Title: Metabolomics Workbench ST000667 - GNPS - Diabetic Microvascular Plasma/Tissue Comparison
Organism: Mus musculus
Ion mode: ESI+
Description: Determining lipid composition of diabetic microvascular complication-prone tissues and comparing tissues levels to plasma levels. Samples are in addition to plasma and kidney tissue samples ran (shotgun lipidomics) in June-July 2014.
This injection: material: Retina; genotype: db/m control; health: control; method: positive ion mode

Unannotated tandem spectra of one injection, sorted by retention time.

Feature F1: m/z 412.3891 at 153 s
HIGH [over 40%]: 376.3174; 412.3889
MID [10 to 40%]: 59.0631; 218.0191; 232.9843
LOW [up to 10%]: 217.0139; 217.0232; 352.0418; 251.0037; 100.1127

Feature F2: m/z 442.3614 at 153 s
HIGH [over 40%]: 322.2141; 340.2208
MID [10 to 40%]: 321.2113; 442.3621; 59.0626; 382.2358
LOW [up to 10%]: 407.2640; 425.3249; 400.2354

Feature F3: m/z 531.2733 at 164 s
HIGH [over 40%]: 531.2725
MID [10 to 40%]: 119.0867; 390.9731; 390.3262
LOW [up to 10%]: 133.0723; 380.9082; 337.1445; 133.0626; 397.1879; 235.1469

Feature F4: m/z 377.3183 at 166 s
HIGH [over 40%]: 256.9637; 377.3200; 274.9740
LOW [up to 10%]: 123.1166; 317.0225; 98.9768; 195.0372; 316.9855; 196.9109; 340.7745

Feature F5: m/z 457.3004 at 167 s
HIGH [over 40%]: 397.2388; 396.9854; 457.3071; 314.9873
MID [10 to 40%]: 256.9627; 59.0635; 232.9836; 216.9489
LOW [up to 10%]: 374.9590; 234.8978

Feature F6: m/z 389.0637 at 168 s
HIGH [over 40%]: 195.0355
MID [10 to 40%]: 116.9678; 371.0530
LOW [up to 10%]: 389.0648; 134.9774

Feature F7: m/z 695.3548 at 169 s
HIGH [over 40%]: 695.3505
MID [10 to 40%]: 635.2311
LOW [up to 10%]: 59.0628; 589.1375; 563.1630; 590.9699

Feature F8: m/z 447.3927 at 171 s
HIGH [over 40%]: 447.3938; 195.0351
MID [10 to 40%]: 253.0878; 374.3040
LOW [up to 10%]: 123.1139; 308.2554; 371.0519; 116.9686; 59.0624; 343.0199

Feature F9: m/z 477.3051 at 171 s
HIGH [over 40%]: 59.0613; 404.3484; 434.9739; 195.0316
MID [10 to 40%]: 356.8677; 452.3935; 217.0172; 336.9486; 195.0420; 59.0682

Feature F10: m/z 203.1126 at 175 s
HIGH [over 40%]: 101.0100
MID [10 to 40%]: 82.9994; 128.9518; 143.0345; 143.0539
LOW [up to 10%]: 83.0028; 143.0201; 119.0165; 102.0102; 83.0102

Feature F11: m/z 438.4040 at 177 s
HIGH [over 40%]: 239.1495; 421.3513
MID [10 to 40%]: 59.0637; 133.0850; 89.0604; 177.1113; 403.2465
LOW [up to 10%]: 149.0239; 420.3131; 151.0982

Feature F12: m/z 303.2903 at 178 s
HIGH [over 40%]: 138.9679; 199.0252; 220.9711
MID [10 to 40%]: 242.9630; 180.9762; 182.9862; 268.1976; 243.0477; 156.9797; 139.0133

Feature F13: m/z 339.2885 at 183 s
HIGH [over 40%]: 158.9953; 256.9633; 98.9758; 219.0163
MID [10 to 40%]: 279.2293; 279.1107; 274.9789; 177.0052; 279.0435; 339.2919

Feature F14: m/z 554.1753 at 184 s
HIGH [over 40%]: 371.0999; 355.0689
MID [10 to 40%]: 223.0630; 281.0518; 266.9988; 554.1736
LOW [up to 10%]: 537.1475; 207.0315; 297.0835; 299.0620

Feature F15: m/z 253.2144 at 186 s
HIGH [over 40%]: 195.0353; 116.9680; 59.0628
LOW [up to 10%]: 134.9786

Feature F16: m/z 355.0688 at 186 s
HIGH [over 40%]: 355.0689
MID [10 to 40%]: 266.9954; 73.0458; 234.1647
LOW [up to 10%]: 229.0423

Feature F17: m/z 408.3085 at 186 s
HIGH [over 40%]: 250.1770; 221.1749; 408.3051; 406.2962
MID [10 to 40%]: 362.2988; 266.1718; 149.0254; 195.0412; 81.0208; 178.1206

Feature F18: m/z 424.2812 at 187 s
HIGH [over 40%]: 239.1442; 133.0852; 149.0242
MID [10 to 40%]: 422.2706; 407.3364; 259.9938; 89.0598
LOW [up to 10%]: 237.1578; 59.0619; 177.1312

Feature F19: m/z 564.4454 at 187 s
HIGH [over 40%]: 309.2796; 564.4415
MID [10 to 40%]: 547.4207
LOW [up to 10%]: 370.3914; 324.3214

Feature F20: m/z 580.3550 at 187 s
HIGH [over 40%]: 195.0355
MID [10 to 40%]: 580.3542; 116.9691
LOW [up to 10%]: 134.9809

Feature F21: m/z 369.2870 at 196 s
HIGH [over 40%]: 369.2864
MID [10 to 40%]: 324.3251
LOW [up to 10%]: 352.3025

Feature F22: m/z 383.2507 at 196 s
HIGH [over 40%]: 323.2239; 341.2352
MID [10 to 40%]: 383.2504
LOW [up to 10%]: 359.2430

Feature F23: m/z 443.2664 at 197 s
HIGH [over 40%]: 323.2238; 309.2085; 341.2324
MID [10 to 40%]: 383.2429; 327.2220
LOW [up to 10%]: 359.2402; 98.9762

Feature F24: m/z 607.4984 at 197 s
HIGH [over 40%]: 607.4911; 323.2265; 341.2358
MID [10 to 40%]: 547.2444
LOW [up to 10%]: 549.3137; 217.0206; 505.2464; 367.2822; 218.0206

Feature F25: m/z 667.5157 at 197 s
HIGH [over 40%]: 667.5131
MID [10 to 40%]: 323.2243; 607.4938; 309.2087; 341.2362
LOW [up to 10%]: 327.2152; 383.2473; 625.5012; 195.0373; 607.4675

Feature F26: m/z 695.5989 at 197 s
HIGH [over 40%]: 351.3071
MID [10 to 40%]: 217.0190; 411.0410
LOW [up to 10%]: 695.6063; 580.5298

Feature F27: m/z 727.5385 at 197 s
HIGH [over 40%]: 667.5107
MID [10 to 40%]: 607.4903; 323.2233; 443.2668; 727.5307; 341.2380; 383.2463
LOW [up to 10%]: 309.2069; 327.2185; 685.5062

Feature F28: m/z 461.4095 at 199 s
HIGH [over 40%]: 461.4080
MID [10 to 40%]: 388.3192; 420.2065
LOW [up to 10%]: 123.1175; 322.2763; 195.0351; 327.2801; 360.3249; 343.1980; 323.2293

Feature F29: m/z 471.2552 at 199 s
HIGH [over 40%]: 471.2560
MID [10 to 40%]: 411.0337; 217.0253; 277.1415; 116.9682
LOW [up to 10%]: 195.0324; 104.9961; 59.0645

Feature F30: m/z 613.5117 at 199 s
HIGH [over 40%]: 329.2418
MID [10 to 40%]: 613.5142; 596.4810; 527.2017; 419.3455
LOW [up to 10%]: 228.1930; 195.0340; 555.2221; 476.0155; 489.2004

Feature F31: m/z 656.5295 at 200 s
HIGH [over 40%]: 656.5307
MID [10 to 40%]: 639.5056; 462.4184
LOW [up to 10%]: 461.4210; 133.0815; 357.3284; 89.0637; 177.1159; 462.3207; 639.5310

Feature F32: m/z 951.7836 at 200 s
HIGH [over 40%]: 667.5187
MID [10 to 40%]: 889.4437; 891.4404; 607.4883; 831.4803
LOW [up to 10%]: 411.0484; 951.7759; 667.5775; 869.4418; 787.4363

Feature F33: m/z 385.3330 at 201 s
HIGH [over 40%]: 385.3329; 336.3252
MID [10 to 40%]: 123.1195; 59.0625
LOW [up to 10%]: 81.0710; 368.3925; 240.9592; 129.0529; 217.0202; 205.8046

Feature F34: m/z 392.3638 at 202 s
HIGH [over 40%]: 59.0629
MID [10 to 40%]: 392.3659; 271.9376; 149.0235; 289.9498; 123.1184
LOW [up to 10%]: 150.0265; 351.3037; 234.2029; 339.1980

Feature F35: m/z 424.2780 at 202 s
HIGH [over 40%]: 323.2242; 149.0230
MID [10 to 40%]: 341.2317; 259.9791; 239.1535; 323.2357; 237.1469; 363.9298; 342.1873; 266.1492

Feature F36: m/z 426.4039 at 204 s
HIGH [over 40%]: 426.4029; 59.0631
MID [10 to 40%]: 409.3631; 391.3568; 391.3372; 409.2209; 391.2227; 345.3560
LOW [up to 10%]: 391.3729; 385.2621

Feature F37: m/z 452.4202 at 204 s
HIGH [over 40%]: 452.4181; 59.0627
MID [10 to 40%]: 239.1501; 435.3640
LOW [up to 10%]: 177.1098; 133.0872; 417.3346; 89.0612; 195.1186; 57.0742

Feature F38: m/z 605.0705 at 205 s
HIGH [over 40%]: 411.0488; 217.0173
MID [10 to 40%]: 480.8949; 374.8580
LOW [up to 10%]: 544.8264; 545.1723; 440.9733; 436.9077; 418.8222; 605.0656

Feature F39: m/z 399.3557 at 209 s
HIGH [over 40%]: 399.3498; 59.0626; 299.1618; 199.0752; 338.9677
MID [10 to 40%]: 214.9523; 362.7964
LOW [up to 10%]: 274.9726; 356.9793; 101.0944

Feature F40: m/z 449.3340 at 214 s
HIGH [over 40%]: 449.3369; 59.0630
MID [10 to 40%]: 195.0373; 256.9552; 255.0874; 324.8228
LOW [up to 10%]: 280.9093; 344.9305; 197.0383; 430.9463

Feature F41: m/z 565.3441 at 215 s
HIGH [over 40%]: 371.0547; 195.0356
MID [10 to 40%]: 329.0107
LOW [up to 10%]: 310.9967; 268.9463; 353.0368; 116.9663

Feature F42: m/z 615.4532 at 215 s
HIGH [over 40%]: 615.4503
MID [10 to 40%]: 606.9474; 421.2434
LOW [up to 10%]: 221.1334; 177.1091; 133.0908; 415.2692; 89.0593; 59.0643; 133.0830

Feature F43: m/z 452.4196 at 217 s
HIGH [over 40%]: 452.4199; 239.1488; 59.0632
MID [10 to 40%]: 393.3039; 89.0599; 417.3231; 435.3542; 435.3763; 133.0846; 195.0372

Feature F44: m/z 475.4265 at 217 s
HIGH [over 40%]: 475.4227
MID [10 to 40%]: 419.2360; 402.3402; 307.1130; 251.0489
LOW [up to 10%]: 363.1788; 336.2861; 393.2922; 393.3140; 123.1163

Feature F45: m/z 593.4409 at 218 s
HIGH [over 40%]: 593.4447; 584.9241
MID [10 to 40%]: 195.0370
LOW [up to 10%]: 177.1129; 533.2897; 472.9851; 133.0871; 89.0607; 341.3565; 399.2561

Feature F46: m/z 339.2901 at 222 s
HIGH [over 40%]: 251.2361; 279.2308; 158.9963; 339.2904; 98.9755; 219.0169
MID [10 to 40%]: 256.9619; 219.0544; 278.9195; 279.0724

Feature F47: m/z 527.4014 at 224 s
HIGH [over 40%]: 527.4058
MID [10 to 40%]: 518.8872; 416.0278
LOW [up to 10%]: 89.0610; 467.0906; 328.1992; 384.2372; 133.0852; 177.1119; 510.4040

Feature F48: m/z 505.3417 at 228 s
HIGH [over 40%]: 496.8771; 505.3356
MID [10 to 40%]: 470.3541; 59.0637; 195.0349; 338.9297; 133.0864; 380.9411; 488.3638; 398.9938

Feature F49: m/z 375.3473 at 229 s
HIGH [over 40%]: 314.9891
MID [10 to 40%]: 256.9607; 216.9517
LOW [up to 10%]: 274.9803; 195.0352; 333.0037; 217.0154; 229.9212; 59.0643; 287.0330

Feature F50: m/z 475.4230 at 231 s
HIGH [over 40%]: 475.4237
MID [10 to 40%]: 402.3331; 363.1753
LOW [up to 10%]: 336.2843; 393.3038; 307.1037; 419.2262; 123.1176; 251.0482; 441.9967

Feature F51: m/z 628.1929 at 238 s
HIGH [over 40%]: 355.0686; 371.0999; 628.1909
MID [10 to 40%]: 445.1194; 223.0632; 281.0509; 341.0178; 429.0863; 266.9982
LOW [up to 10%]: 297.0825

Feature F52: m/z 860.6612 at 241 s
HIGH [over 40%]: 860.6602
MID [10 to 40%]: 843.6148
LOW [up to 10%]: 714.4449; 842.4955; 133.0842; 161.1167

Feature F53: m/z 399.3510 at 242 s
HIGH [over 40%]: 399.3480; 338.9669; 299.1599
MID [10 to 40%]: 199.0725; 59.0629; 299.1712; 256.9638
LOW [up to 10%]: 101.0954; 236.9407; 205.1411

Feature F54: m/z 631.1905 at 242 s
HIGH [over 40%]: 372.0992; 374.0993; 373.0985; 356.0721; 357.0744; 358.0596; 355.0776; 343.0173
MID [10 to 40%]: 448.1184; 224.0703

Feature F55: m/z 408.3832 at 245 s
HIGH [over 40%]: 149.0228; 391.2826
MID [10 to 40%]: 167.0333
LOW [up to 10%]: 279.1582; 391.3522; 408.3784; 71.0870

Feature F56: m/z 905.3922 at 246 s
HIGH [over 40%]: 888.3718
MID [10 to 40%]: 885.3615; 905.3876; 886.3649
LOW [up to 10%]: 887.3679; 770.2955; 810.3236

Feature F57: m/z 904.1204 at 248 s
HIGH [over 40%]: 886.3671; 887.3710
MID [10 to 40%]: 885.3654; 888.3738
LOW [up to 10%]: 768.2897; 808.3204; 769.2928

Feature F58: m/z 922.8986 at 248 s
HIGH [over 40%]: 885.3636
MID [10 to 40%]: 902.3862; 767.2849
LOW [up to 10%]: 887.3616; 807.3148; 886.3763; 809.3376; 690.2431; 922.9124; 768.2795

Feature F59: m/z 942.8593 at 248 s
HIGH [over 40%]: 904.3374; 942.8622
MID [10 to 40%]: 552.4138; 885.3640
LOW [up to 10%]: 907.3655

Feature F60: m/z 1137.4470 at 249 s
HIGH [over 40%]: 943.4186
MID [10 to 40%]: 1137.4413; 253.0901
LOW [up to 10%]: 195.0374; 1079.3976; 59.0639

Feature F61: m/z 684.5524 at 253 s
HIGH [over 40%]: 684.5590
MID [10 to 40%]: 667.5325; 490.4462
LOW [up to 10%]: 133.0850; 415.2491; 489.4384; 429.0890; 385.3647; 341.3386; 177.1112

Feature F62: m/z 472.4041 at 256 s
HIGH [over 40%]: 352.2600; 411.9735; 370.2737; 59.0632
MID [10 to 40%]: 329.9615; 455.3517; 195.0357
LOW [up to 10%]: 455.3427; 413.2646; 399.2566

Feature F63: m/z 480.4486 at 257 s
HIGH [over 40%]: 480.4471; 59.0626; 281.0537
MID [10 to 40%]: 463.1306; 297.0844; 286.3157; 225.0427; 355.0717; 223.0598; 463.3996

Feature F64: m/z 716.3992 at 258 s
HIGH [over 40%]: 699.3777; 716.4003
MID [10 to 40%]: 565.2980; 119.0847; 431.2375; 573.4050; 563.2826
LOW [up to 10%]: 699.5333; 203.0877; 177.1066

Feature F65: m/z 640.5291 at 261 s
HIGH [over 40%]: 640.5283
MID [10 to 40%]: 623.4881; 623.5181
LOW [up to 10%]: 177.1078; 89.0605; 161.0950; 73.0686; 429.1038

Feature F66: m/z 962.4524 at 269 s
HIGH [over 40%]: 945.4219; 903.3760; 962.4554
MID [10 to 40%]: 945.4640
LOW [up to 10%]: 785.2906; 785.3298; 493.2191

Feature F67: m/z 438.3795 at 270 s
HIGH [over 40%]: 438.3740; 239.1491; 421.3568
MID [10 to 40%]: 256.9765; 396.3205; 149.0241; 133.0856
LOW [up to 10%]: 421.3397; 89.0594; 195.0327

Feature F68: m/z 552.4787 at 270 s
HIGH [over 40%]: 535.4574; 430.3597
MID [10 to 40%]: 402.3701; 283.1681; 364.3257; 177.1074; 341.3392
LOW [up to 10%]: 133.0891; 550.7681; 430.3943

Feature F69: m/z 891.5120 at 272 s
HIGH [over 40%]: 503.4552
MID [10 to 40%]: 697.4885; 217.0171; 554.3450; 891.5115
LOW [up to 10%]: 554.3755; 697.4619

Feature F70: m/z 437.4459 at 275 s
HIGH [over 40%]: 377.2928; 100.1130
MID [10 to 40%]: 437.4453; 256.9624; 395.3161; 420.3275; 83.0874; 395.2970
LOW [up to 10%]: 376.3040; 375.2835

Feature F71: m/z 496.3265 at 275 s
HIGH [over 40%]: 436.3075; 376.2879
MID [10 to 40%]: 394.2989
LOW [up to 10%]: 454.3148

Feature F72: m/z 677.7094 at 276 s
HIGH [over 40%]: 339.3447; 338.3418; 340.3482
MID [10 to 40%]: 322.3181
LOW [up to 10%]: 321.3157; 323.3215; 304.3079

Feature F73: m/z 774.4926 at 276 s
HIGH [over 40%]: 436.3103; 437.3131
MID [10 to 40%]: 184.0733; 377.2818; 376.2903; 436.9112; 394.2944
LOW [up to 10%]: 395.2983; 588.2076

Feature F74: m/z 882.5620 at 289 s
HIGH [over 40%]: 697.5073
MID [10 to 40%]: 696.5035; 695.4994

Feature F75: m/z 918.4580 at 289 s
HIGH [over 40%]: 918.4575; 503.1839
MID [10 to 40%]: 831.4254
LOW [up to 10%]: 901.4177; 521.1948; 717.4820; 695.4927; 223.9721

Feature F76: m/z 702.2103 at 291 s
HIGH [over 40%]: 702.2130; 355.0697; 371.1007; 429.0869; 445.1193
MID [10 to 40%]: 341.0176; 281.0519; 223.0636; 667.1749; 266.9985

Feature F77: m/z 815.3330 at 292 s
HIGH [over 40%]: 815.3334; 195.0361
LOW [up to 10%]: 116.9688; 621.0087

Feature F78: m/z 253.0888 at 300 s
HIGH [over 40%]: 195.0368; 116.9686; 59.0634
LOW [up to 10%]: 253.0915; 134.9783; 114.9525; 152.9890

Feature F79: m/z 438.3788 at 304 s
HIGH [over 40%]: 239.1497; 421.3264
MID [10 to 40%]: 133.0858; 421.3652; 59.0627; 89.0592
LOW [up to 10%]: 195.0364

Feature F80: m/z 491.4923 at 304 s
HIGH [over 40%]: 491.4938
MID [10 to 40%]: 59.0625
LOW [up to 10%]: 418.3916; 418.4139; 123.1172; 195.0361; 58.0669; 474.4579; 352.3640

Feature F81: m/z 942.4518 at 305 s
HIGH [over 40%]: 942.4536
MID [10 to 40%]: 612.1964; 855.4223
LOW [up to 10%]: 839.4550; 614.2237; 527.1815

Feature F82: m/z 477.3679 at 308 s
HIGH [over 40%]: 59.0629; 477.3672
LOW [up to 10%]: 195.0350; 284.9327; 348.9613; 221.0840; 416.9702; 390.9955; 387.3371; 208.0368

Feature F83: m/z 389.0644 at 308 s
HIGH [over 40%]: 195.0356
MID [10 to 40%]: 116.9678; 371.0544
LOW [up to 10%]: 389.0641; 134.9780

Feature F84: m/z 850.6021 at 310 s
HIGH [over 40%]: 832.5807; 850.5917
MID [10 to 40%]: 184.0750
LOW [up to 10%]: 665.5155

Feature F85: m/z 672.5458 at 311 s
HIGH [over 40%]: 672.5361
MID [10 to 40%]: 655.4327; 637.4832
LOW [up to 10%]: 521.3681; 358.2485

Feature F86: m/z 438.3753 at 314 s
HIGH [over 40%]: 239.1487
MID [10 to 40%]: 195.0339; 133.0872; 421.3331; 421.3584; 59.0640; 89.0621
LOW [up to 10%]: 177.1184; 89.0737; 378.2422

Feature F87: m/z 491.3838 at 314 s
HIGH [over 40%]: 491.3825; 59.0633
LOW [up to 10%]: 330.2800; 195.0337; 123.1140

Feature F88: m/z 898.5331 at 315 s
HIGH [over 40%]: 715.4689; 839.4680
MID [10 to 40%]: 519.4813
LOW [up to 10%]: 673.5253

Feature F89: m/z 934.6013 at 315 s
HIGH [over 40%]: 876.5510
MID [10 to 40%]: 723.5347; 934.6056
LOW [up to 10%]: 184.0726; 698.5295; 546.5107

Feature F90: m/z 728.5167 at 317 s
HIGH [over 40%]: 728.5212; 534.5081
MID [10 to 40%]: 519.4844; 184.0763; 446.3935
LOW [up to 10%]: 533.4993; 253.0945; 254.0883; 670.5049; 533.4723

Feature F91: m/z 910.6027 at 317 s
HIGH [over 40%]: 725.5403
MID [10 to 40%]: 852.5504; 724.5374
LOW [up to 10%]: 723.5323

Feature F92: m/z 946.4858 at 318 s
HIGH [over 40%]: 946.4907; 531.2163
MID [10 to 40%]: 859.4526
LOW [up to 10%]: 859.4938

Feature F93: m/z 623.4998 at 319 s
HIGH [over 40%]: 623.5050
MID [10 to 40%]: 371.0540
LOW [up to 10%]: 429.0992; 195.0350; 329.0059; 567.3259; 371.0784; 353.0362; 145.1039; 565.0826

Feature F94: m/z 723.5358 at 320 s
HIGH [over 40%]: 723.5340
MID [10 to 40%]: 664.4666; 540.4736
LOW [up to 10%]: 529.4704; 540.5143; 519.4787; 721.2466; 385.2726; 86.0955; 531.4697

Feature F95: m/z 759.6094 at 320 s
HIGH [over 40%]: 701.5560; 519.4871
MID [10 to 40%]: 700.4343; 184.0730; 759.6005
LOW [up to 10%]: 371.0511; 574.4955

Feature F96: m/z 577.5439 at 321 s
HIGH [over 40%]: 519.4861
MID [10 to 40%]: 195.0353
LOW [up to 10%]: 446.3927; 123.1177; 517.8574

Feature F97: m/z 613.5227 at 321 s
HIGH [over 40%]: 519.4870; 281.0507; 356.0716; 282.0507
MID [10 to 40%]: 297.0810; 355.0692; 298.0811; 596.1398; 223.0620; 299.0578

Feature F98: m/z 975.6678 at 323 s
HIGH [over 40%]: 975.6553; 599.4991
MID [10 to 40%]: 917.5748
LOW [up to 10%]: 917.5461; 636.0059; 313.2746; 917.2690; 781.5269; 59.0665

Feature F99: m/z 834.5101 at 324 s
HIGH [over 40%]: 834.5110; 693.4854; 649.5152

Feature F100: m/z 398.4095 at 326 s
HIGH [over 40%]: 59.0629
MID [10 to 40%]: 340.3558; 398.4078
LOW [up to 10%]: 381.2244
